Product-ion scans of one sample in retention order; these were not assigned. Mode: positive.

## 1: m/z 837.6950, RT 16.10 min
strong (>30%): 233.1742 343.0153 349.9911 358.0599 431.0769 467.9229 493.3838 560.2804 563.5327 623.2203 687.1450 741.7352 769.5449 792.5389

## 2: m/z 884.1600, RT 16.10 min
strong (>30%): 147.1062 343.9657 391.2875 428.4287 592.3977 612.9193 617.3717 774.2278 812.5466 843.4545 856.2315 865.1030 869.5781

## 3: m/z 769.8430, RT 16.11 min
strong (>30%): 769.8522
medium (5-30%): 371.1613 633.9389
weak (<5%): 295.1008 325.0616 524.3428 560.1774 603.3375 742.2100 758.0192 767.4285

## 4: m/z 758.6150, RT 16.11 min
strong (>30%): 758.6107
medium (5-30%): 127.1454 277.1473 429.0824 454.0036 469.8870 503.1188 515.0975 522.3990 655.1884 677.9514 737.4824

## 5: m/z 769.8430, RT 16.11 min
strong (>30%): 257.2404 670.3544 725.6254 730.1441 736.4854 769.8359
medium (5-30%): 464.0125 511.3293 548.8610 549.5280 754.9981

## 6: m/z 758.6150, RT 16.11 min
strong (>30%): 758.6125
medium (5-30%): 91.0525 115.0714 186.9721 281.0519 356.2869 357.1313 415.1216 450.3090 507.0511 574.9644 674.3619 682.1185 743.2631

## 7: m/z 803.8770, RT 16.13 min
strong (>30%): 727.3229 803.8701
medium (5-30%): 115.0720 422.2727 446.9937 534.3362 548.4026 690.2413 700.5533 729.5659 742.0709 759.5872 763.5245 788.0230

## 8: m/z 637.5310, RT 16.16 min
strong (>30%): 637.5381
medium (5-30%): 80.9596 172.0222 259.0935 385.2673

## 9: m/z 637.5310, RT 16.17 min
strong (>30%): 637.5366
medium (5-30%): 175.0321 370.0494 609.3782
weak (<5%): 447.0037 467.2046 515.2780 560.4357 575.3854 591.2431 598.3918

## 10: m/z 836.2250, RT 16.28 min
strong (>30%): 221.0901 223.0872 283.0480 297.1093 355.0717 356.0695 356.0822 357.0644 357.0768 453.7854 826.6013
medium (5-30%): 281.0490 506.1229 713.4756

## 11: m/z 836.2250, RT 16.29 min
strong (>30%): 173.1210 281.0515 342.0260 355.0588 356.0845 357.0706 419.0392 433.0846 467.4633 607.4101 627.4313 754.7389 806.4919 836.2337

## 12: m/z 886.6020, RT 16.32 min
strong (>30%): 886.5974
medium (5-30%): 59.0139 369.1307 759.9178
weak (<5%): 544.1667 600.0225

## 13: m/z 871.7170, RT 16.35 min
strong (>30%): 497.8233 553.8878 581.3408 585.3766 703.6534 776.7709 783.6007 798.4873 832.5571

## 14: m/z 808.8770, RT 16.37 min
strong (>30%): 808.8792
medium (5-30%): 301.0847 335.2122 415.2333 567.9702 654.4221 673.3088 674.1340 685.0231 726.9101 774.3849 789.5253 792.0201 793.3903

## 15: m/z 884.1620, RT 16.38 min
strong (>30%): 884.1614
medium (5-30%): 215.1451 345.2737 371.2516 422.2786 504.6891 521.1657 650.1027 729.5477 740.5099 788.8781
weak (<5%): 644.0446 727.5284 731.9058

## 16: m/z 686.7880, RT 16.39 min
strong (>30%): 373.7253 686.7784
medium (5-30%): 157.0990 158.9680 204.1866 268.7462 310.1751 430.9137 485.1144 529.6680 626.3940 633.5603 669.4426

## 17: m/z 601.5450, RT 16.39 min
strong (>30%): 454.3650 533.7496 542.2140
medium (5-30%): 195.1197 272.2671 301.1448 411.0428 416.2429

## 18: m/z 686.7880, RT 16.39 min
strong (>30%): 236.0731 269.9034 411.9741 440.2796 503.3150 508.1064 559.0208 660.3701 683.0046
medium (5-30%): 298.1022 461.3125 527.3694 550.8901 651.4709

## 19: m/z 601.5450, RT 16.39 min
strong (>30%): 161.0189 245.1096 417.2093 425.1482

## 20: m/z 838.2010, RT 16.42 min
strong (>30%): 838.1919
medium (5-30%): 277.2366 434.0961 696.5773
weak (<5%): 160.0886 189.1422 283.0482 355.0685 592.2869 614.2470 635.9418 725.0305 766.6968 776.5470

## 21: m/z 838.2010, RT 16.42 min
strong (>30%): 838.1996
medium (5-30%): 224.0887 781.3991
weak (<5%): 196.1431 223.0894 287.1534 354.0698 359.0674 366.1965 496.2770 593.9498 662.4434 781.6871 797.5233

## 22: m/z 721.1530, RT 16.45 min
strong (>30%): 90.9718 203.0291 231.1080 243.9370 268.9979 303.1293 321.1708 327.1099 398.9168 543.6228 721.1522

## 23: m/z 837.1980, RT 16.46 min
strong (>30%): 837.1996
weak (<5%): 311.0102 357.0724 359.0616 430.9055 432.0988 537.4961 558.4161 568.0766 575.5117 578.3765 581.8881 584.9222 735.4583

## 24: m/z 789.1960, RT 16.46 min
strong (>30%): 789.2021
weak (<5%): 179.0654 256.0731 509.4490 586.2310 674.9913 695.9573 706.9047 738.7279 748.9824 749.5556 755.0640 768.7822

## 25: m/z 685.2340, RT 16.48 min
strong (>30%): 226.9540 243.9204 257.0347 259.9180 277.0181 280.9857 294.9385 311.0142 349.0209 444.9454 490.7534 545.5043 608.6210 659.4488

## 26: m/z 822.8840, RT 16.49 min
strong (>30%): 822.8959
medium (5-30%): 90.9849 229.2145 340.9112 613.0549 685.4583 703.5292 731.4975 740.9528 780.7311 782.9194 809.2960
weak (<5%): 325.0151 649.4221

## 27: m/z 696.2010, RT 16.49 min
strong (>30%): 696.2062
medium (5-30%): 340.0495 367.0749 423.9710 492.9341 666.8072 687.1196
weak (<5%): 575.5040 614.9681 674.1650 680.9501 683.4498

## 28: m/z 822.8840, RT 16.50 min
strong (>30%): 822.8843
medium (5-30%): 245.1160 301.0810 580.8511 618.9263 682.7482 714.6498 781.3276 797.3308 806.0279
weak (<5%): 508.6520 617.8575 706.7104 755.5752

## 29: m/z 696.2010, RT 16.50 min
strong (>30%): 696.2092
medium (5-30%): 164.1364 221.0596 341.9254 408.9553 678.9706
weak (<5%): 226.9555 287.9659 296.9524 311.2899 339.0394 492.9235 674.1533 674.8159

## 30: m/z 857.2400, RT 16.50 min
strong (>30%): 857.2473
medium (5-30%): 259.0416 368.9613 447.9108 706.1420 725.2363 833.7440 840.8763 845.2678
weak (<5%): 515.8859 610.8578 642.4902 676.0251 717.6350

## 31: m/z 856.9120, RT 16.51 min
strong (>30%): 137.0536 312.9515 323.1955 416.9737 477.0148 527.7737 557.1992 618.9985 648.4341 739.9499 769.4897 782.6732 830.2071 835.1746

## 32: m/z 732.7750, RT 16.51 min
strong (>30%): 69.0507 269.2497 324.9978 334.3047 372.9428 414.9664 460.9998 476.9385 558.8587 651.3900 699.2271 706.1403 718.4502 718.4795

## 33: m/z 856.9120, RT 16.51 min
strong (>30%): 856.9174
medium (5-30%): 226.9451 417.2850 448.9957 516.8959 516.9989 542.0034 583.8806 601.5452 721.8575 728.5193 788.9370 841.5896 841.8046

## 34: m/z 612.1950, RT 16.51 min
strong (>30%): 158.9654 162.1203 208.9015 289.9832 345.3879 371.2161 409.1105 410.9502 416.9548 445.1771 572.2677 599.7811 608.9966 609.5079

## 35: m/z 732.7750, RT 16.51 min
strong (>30%): 167.1115 325.0201 403.9713 433.0553 607.1641 634.3381 640.6697 695.1251 704.2534 713.8561 716.6152 719.2726 722.0664 732.7844

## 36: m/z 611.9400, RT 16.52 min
strong (>30%): 210.9727 254.9965 341.1356 434.8919 438.0139 483.9692 501.2980 571.9561 611.9469

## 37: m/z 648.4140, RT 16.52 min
strong (>30%): 648.4196
medium (5-30%): 216.9139 308.9689 392.9242 566.9833 587.4772 603.4159

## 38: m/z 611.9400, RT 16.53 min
strong (>30%): 216.9305 255.1566 355.0710 362.9276 471.3491 496.4259 536.5009 555.0830 570.9722 572.5060 598.1489 609.6981

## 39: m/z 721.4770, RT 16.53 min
strong (>30%): 610.9200 670.0894 675.3488
medium (5-30%): 197.1168 223.0231 226.9410 226.9534 294.9415 362.9001 404.9752 447.9175 636.4378 669.8478 709.5278

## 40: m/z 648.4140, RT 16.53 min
strong (>30%): 631.9070 648.4161
medium (5-30%): 200.9529 226.9633 378.9779 447.9102 461.0345 603.2988 607.4012

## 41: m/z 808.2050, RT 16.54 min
strong (>30%): 808.2139
medium (5-30%): 626.9180
weak (<5%): 133.0361 352.9071 478.9127 480.9050 531.4794 592.4070 593.1902 724.0610 757.5083 791.2558 791.2913 793.5258

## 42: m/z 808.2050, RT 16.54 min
strong (>30%): 240.9270 340.9270 475.0453 557.8165 558.8748 560.2464 595.0507 625.7896 626.7745 685.9403 740.7645 748.1485 793.8322 797.7795

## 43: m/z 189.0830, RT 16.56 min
strong (>30%): 106.0635 106.0713 107.0609 108.0721 122.0870 131.0618 131.0881 146.0890 148.0897 149.0814
medium (5-30%): 95.0592 157.0796 175.0975 175.1055

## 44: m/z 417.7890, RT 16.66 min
strong (>30%): 294.8243 334.8503 335.8420 336.8475
medium (5-30%): 184.8866 278.8565 289.7910 293.8299 295.0051 318.2726 332.8031 335.8274 335.8599 377.1621

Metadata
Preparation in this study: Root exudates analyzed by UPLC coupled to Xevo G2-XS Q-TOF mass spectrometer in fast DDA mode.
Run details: run type: pooled QC
Title: CoverCrop RootExudates LCMS/MS DDA
Tags: cover crops
